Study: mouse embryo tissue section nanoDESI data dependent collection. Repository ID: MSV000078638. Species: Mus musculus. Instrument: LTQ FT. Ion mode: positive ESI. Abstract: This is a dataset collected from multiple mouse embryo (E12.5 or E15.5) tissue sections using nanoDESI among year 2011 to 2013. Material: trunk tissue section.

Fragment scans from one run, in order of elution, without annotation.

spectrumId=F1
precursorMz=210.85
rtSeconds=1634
193.122 : 999
72.014 : 318
139.139 : 171
194.137 : 131
96.011 : 73
135.976 : 55
141.149 : 53
97.957 : 41
129.150 : 38
179.057 : 35
//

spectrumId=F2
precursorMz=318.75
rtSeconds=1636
287.229 : 999
228.023 : 882
261.166 : 841
301.238 : 713
228.991 : 460
207.133 : 413
259.110 : 403
140.156 : 370
244.286 : 334
231.232 : 289
//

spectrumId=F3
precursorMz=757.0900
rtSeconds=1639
697.391 : 999
696.421 : 297
573.537 : 150
572.651 : 66
698.492 : 66
551.514 : 32
695.269 : 32
//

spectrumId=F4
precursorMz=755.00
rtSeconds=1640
695.369 : 999
571.528 : 212
696.410 : 115
572.548 : 31
549.515 : 20
//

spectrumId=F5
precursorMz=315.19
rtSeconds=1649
183.951 : 999
227.070 : 671
257.100 : 508
270.314 : 432
255.169 : 385
209.253 : 257
245.243 : 207
249.815 : 135
211.125 : 128
297.363 : 128
//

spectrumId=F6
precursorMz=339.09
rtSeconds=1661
226.056 : 999
322.150 : 742
279.259 : 724
280.173 : 650
191.031 : 625
192.108 : 597
307.301 : 406
186.006 : 395
134.983 : 290
265.115 : 254
//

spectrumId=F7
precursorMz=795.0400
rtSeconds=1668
735.485 : 999
736.434 : 352
734.637 : 276
671.580 : 136
750.487 : 73
510.372 : 67
611.536 : 66
751.608 : 57
669.500 : 55
465.438 : 50
//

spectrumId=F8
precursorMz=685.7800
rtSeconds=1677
627.344 : 999
625.297 : 631
626.323 : 282
503.561 : 102
539.252 : 54
552.965 : 52
553.987 : 48
641.329 : 44
667.575 : 43
552.063 : 41
//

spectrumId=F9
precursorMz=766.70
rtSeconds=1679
707.375 : 999
723.567 : 828
722.590 : 437
625.593 : 237
624.682 : 206
706.259 : 187
437.460 : 123
643.502 : 104
734.626 : 79
509.397 : 72
//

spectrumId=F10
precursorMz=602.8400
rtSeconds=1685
543.408 : 999
544.501 : 330
528.272 : 266
530.272 : 175
542.717 : 151
573.970 : 133
545.405 : 129
585.604 : 125
490.179 : 122
571.539 : 119
//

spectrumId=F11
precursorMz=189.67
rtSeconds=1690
130.074 : 999
59.935 : 240
131.039 : 194
144.115 : 138
83.985 : 132
100.948 : 89
118.012 : 71
146.038 : 61
173.165 : 56
125.134 : 46
//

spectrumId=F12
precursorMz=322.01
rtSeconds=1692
204.165 : 999
303.093 : 226
304.346 : 142
263.330 : 136
210.002 : 123
289.179 : 76
254.126 : 76
205.052 : 74
202.067 : 73
298.307 : 66
//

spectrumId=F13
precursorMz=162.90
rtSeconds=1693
103.028 : 999
59.936 : 907
101.991 : 264
84.992 : 66
103.953 : 43
60.987 : 35
//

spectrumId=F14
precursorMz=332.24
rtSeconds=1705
206.087 : 999
261.104 : 154
140.038 : 148
313.365 : 124
288.068 : 108
207.118 : 101
273.202 : 92
287.107 : 84
262.320 : 81
315.301 : 64
//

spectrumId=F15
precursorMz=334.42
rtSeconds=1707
140.074 : 999
263.271 : 999
277.177 : 761
244.031 : 714
318.151 : 629
305.095 : 504
202.028 : 460
215.120 : 404
184.066 : 390
317.294 : 389
//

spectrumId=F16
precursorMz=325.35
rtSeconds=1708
200.102 : 999
265.174 : 777
294.204 : 703
162.124 : 454
293.286 : 150
267.173 : 140
253.222 : 129
266.250 : 125
191.999 : 110
307.240 : 110
//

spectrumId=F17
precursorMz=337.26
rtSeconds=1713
265.330 : 999
279.239 : 604
319.225 : 386
266.312 : 248
278.205 : 240
175.964 : 208
166.984 : 205
262.946 : 195
267.227 : 186
184.145 : 175
//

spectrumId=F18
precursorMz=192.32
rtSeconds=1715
174.018 : 999
173.059 : 671
149.882 : 524
175.080 : 376
96.100 : 298
132.061 : 292
118.147 : 226
135.100 : 112
148.043 : 98
131.056 : 88
//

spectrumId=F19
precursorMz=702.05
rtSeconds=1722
568.831 : 999
626.927 : 780
641.294 : 740
642.686 : 583
570.409 : 562
624.951 : 488
628.860 : 450
628.019 : 436
573.104 : 364
644.518 : 311
//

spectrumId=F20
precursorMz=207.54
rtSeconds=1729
118.043 : 999
191.077 : 196
132.131 : 78
85.064 : 76
165.999 : 65
104.110 : 55
140.150 : 49
123.028 : 42
86.937 : 41
139.121 : 41
//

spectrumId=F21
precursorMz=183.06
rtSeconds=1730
122.922 : 999
124.940 : 546
138.031 : 276
123.920 : 91
169.094 : 35
//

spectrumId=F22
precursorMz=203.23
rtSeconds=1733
84.873 : 999
144.995 : 719
60.018 : 126
144.179 : 78
142.866 : 54
//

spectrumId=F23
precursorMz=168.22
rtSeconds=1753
108.898 : 999
153.038 : 596
123.125 : 151
150.966 : 73
152.124 : 62
83.983 : 60
150.157 : 48
135.025 : 48
136.093 : 47
124.030 : 43
//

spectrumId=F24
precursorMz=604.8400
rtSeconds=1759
545.378 : 999
546.288 : 523
573.566 : 492
585.227 : 399
560.355 : 381
544.404 : 376
586.711 : 331
569.050 : 325
543.734 : 308
547.443 : 302
//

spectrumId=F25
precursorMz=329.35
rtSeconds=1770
310.220 : 999
198.090 : 703
201.915 : 576
269.282 : 423
271.045 : 374
311.195 : 365
296.185 : 238
196.872 : 227
184.110 : 194
260.311 : 193
//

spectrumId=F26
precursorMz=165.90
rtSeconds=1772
122.009 : 999
100.002 : 335
108.968 : 105
94.032 : 101
119.909 : 58
151.128 : 52
122.998 : 30
58.070 : 28
138.159 : 26
106.023 : 25
//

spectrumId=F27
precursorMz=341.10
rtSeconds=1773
280.984 : 999
296.322 : 518
284.146 : 297
322.260 : 288
323.353 : 274
253.074 : 261
226.754 : 239
282.057 : 220
208.978 : 198
279.913 : 196
//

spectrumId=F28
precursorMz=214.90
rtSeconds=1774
84.014 : 999
127.124 : 941
141.167 : 802
129.006 : 583
146.175 : 320
156.090 : 278
154.913 : 137
170.144 : 117
143.035 : 107
196.205 : 91
//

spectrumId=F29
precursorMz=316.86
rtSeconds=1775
156.060 : 999
257.218 : 886
155.171 : 415
186.027 : 410
258.200 : 319
185.148 : 296
200.156 : 240
126.923 : 231
228.250 : 220
170.038 : 208
//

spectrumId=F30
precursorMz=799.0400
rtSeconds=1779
739.453 : 999
740.426 : 353
738.389 : 225
615.352 : 40
//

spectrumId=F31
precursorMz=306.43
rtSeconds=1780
277.123 : 999
175.016 : 516
278.202 : 315
118.074 : 307
164.184 : 301
189.104 : 243
249.191 : 209
190.079 : 169
231.926 : 120
162.121 : 117
//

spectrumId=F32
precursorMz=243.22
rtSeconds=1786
183.066 : 999
183.929 : 247
224.112 : 144
104.046 : 102
225.252 : 79
155.102 : 51
185.006 : 47
197.033 : 42
171.017 : 33
206.996 : 31
//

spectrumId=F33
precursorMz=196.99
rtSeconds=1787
179.209 : 999
152.110 : 438
71.984 : 240
180.136 : 130
178.104 : 62
114.110 : 46
124.962 : 44
123.016 : 39
84.078 : 36
81.980 : 35
//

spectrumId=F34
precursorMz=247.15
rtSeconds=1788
187.047 : 999
84.876 : 923
188.054 : 112
104.040 : 43
144.138 : 38
85.908 : 32
189.078 : 30
118.090 : 29
//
